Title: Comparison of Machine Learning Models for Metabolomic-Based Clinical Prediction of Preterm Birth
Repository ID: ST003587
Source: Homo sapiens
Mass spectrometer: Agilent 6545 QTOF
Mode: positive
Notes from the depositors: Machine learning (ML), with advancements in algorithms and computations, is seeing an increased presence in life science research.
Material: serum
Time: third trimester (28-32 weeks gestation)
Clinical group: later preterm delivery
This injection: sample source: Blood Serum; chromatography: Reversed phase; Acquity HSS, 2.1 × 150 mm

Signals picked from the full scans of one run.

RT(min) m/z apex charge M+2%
0.08 173.030 2.8e2 - -
0.09 124.963 2.4e2 - -
0.11 64.016 3.0e2 - -
0.18 97.933 3.5e2 - -
0.20 194.935 2.8e2 - -
0.23 183.987 4.6e2 - -
0.25 99.986 3.0e2 - -
0.26 231.906 3.1e2 - -
0.26 88.952 3.5e2 - -
0.29 99.948 2.8e2 - -
0.31 73.945 2.8e2 - -
0.31 114.966 3.2e2 - -
0.33 70.991 3.6e2 - -
0.36 64.016 2.8e2 - -
0.36 88.953 3.3e2 - -
0.37 154.966 3.1e2 - -
0.38 223.988 3.6e2 - -
0.41 103.955 3.6e2 - -
0.42 183.987 3.0e2 - -
0.42 194.935 3.0e2 - -
0.43 110.019 3.0e2 - -
0.45 236.938 2.6e2 - -
0.48 64.016 3.5e2 - -
0.52 143.959 2.9e2 - -
0.54 73.945 2.4e2 - -
0.54 188.918 3.2e2 - -
0.57 231.907 3.4e2 - -
0.57 194.935 3.2e2 - -
0.59 64.016 3.3e2 - -
0.60 118.123 4.6e2 - -
0.61 88.952 3.6e2 - -
0.61 109.943 3.1e2 - -
0.62 152.947 2.5e2 - -
0.65 126.990 3.2e2 - -
0.67 157.083 8.3e2 - -
0.68 70.991 4.6e2 - -
0.68 280.596 3.5e2 - -
0.68 123.092 3.4e2 - -
0.70 98.962 4.1e2 - -
0.70 156.965 3.0e2 - -
0.71 129.958 3.6e2 - -
0.71 183.987 3.3e2 - -
0.71 236.938 3.1e2 - -
0.71 144.984 3.7e2 - -
0.71 114.966 3.3e2 - -
0.75 168.025 6.4e2 - -
0.75 64.016 3.4e2 - -
0.75 66.019 6.0e2 - -
0.76 126.999 1.0e3 - -
0.76 152.036 6.4e2 - -
0.76 149.953 4.8e2 - -
0.76 68.982 4.6e2 - -
0.76 74.032 3.9e2 - -
0.76 153.033 3.7e2 - -
0.76 82.014 2.8e2 - -
0.76 91.014 1.2e3 - -
0.77 309.165 9.9e2 - -
0.78 133.097 9.3e2 - -
0.78 116.071 6.2e2 - -
0.78 224.127 5.1e2 - -
0.78 156.077 1.1e3 - -
0.79 220.934 6.4e2 - -
0.79 169.095 1.3e3 - -
0.79 243.941 8.3e2 - -
0.79 212.040 6.2e2 - -
0.79 288.921 6.0e2 - -
0.79 379.915 3.9e2 - -
0.80 161.128 5.4e2 - -
0.80 156.043 4.8e2 - -
0.80 447.902 4.2e2 - -
0.80 608.873 6.5e2 - -
0.80 472.900 4.2e2 - -
0.80 531.012 3.8e2 - -
0.80 205.154 3.4e2 - -
0.81 540.887 4.4e2 - -
0.81 463.024 3.5e2 - -
0.81 287.069 6.5e2 - -
0.81 177.061 5.0e2 - -
0.81 200.041 4.1e2 - -
0.81 395.037 3.0e2 - -
0.82 355.056 6.5e2 - -
0.82 259.064 5.3e2 - -
0.83 235.056 4.8e2 - -
0.83 948.805 4.2e2 - -
0.83 179.090 3.1e2 - -
0.83 744.845 6.9e2 - -
0.83 642.860 4.8e2 - -
0.83 778.835 4.0e2 - -
0.83 214.056 3.8e2 - -
0.83 669.370 3.0e2 - -
0.84 736.854 1.3e3 - -
0.84 310.912 1.1e3 - -
0.84 600.880 9.8e2 - -
0.84 804.842 9.1e2 - -
0.84 872.829 8.4e2 - -
0.84 940.817 6.9e2 - -
0.84 854.809 5.1e2 - -
0.84 880.818 4.7e2 - -
0.84 812.830 3.9e2 - -
0.84 846.823 3.5e2 - -
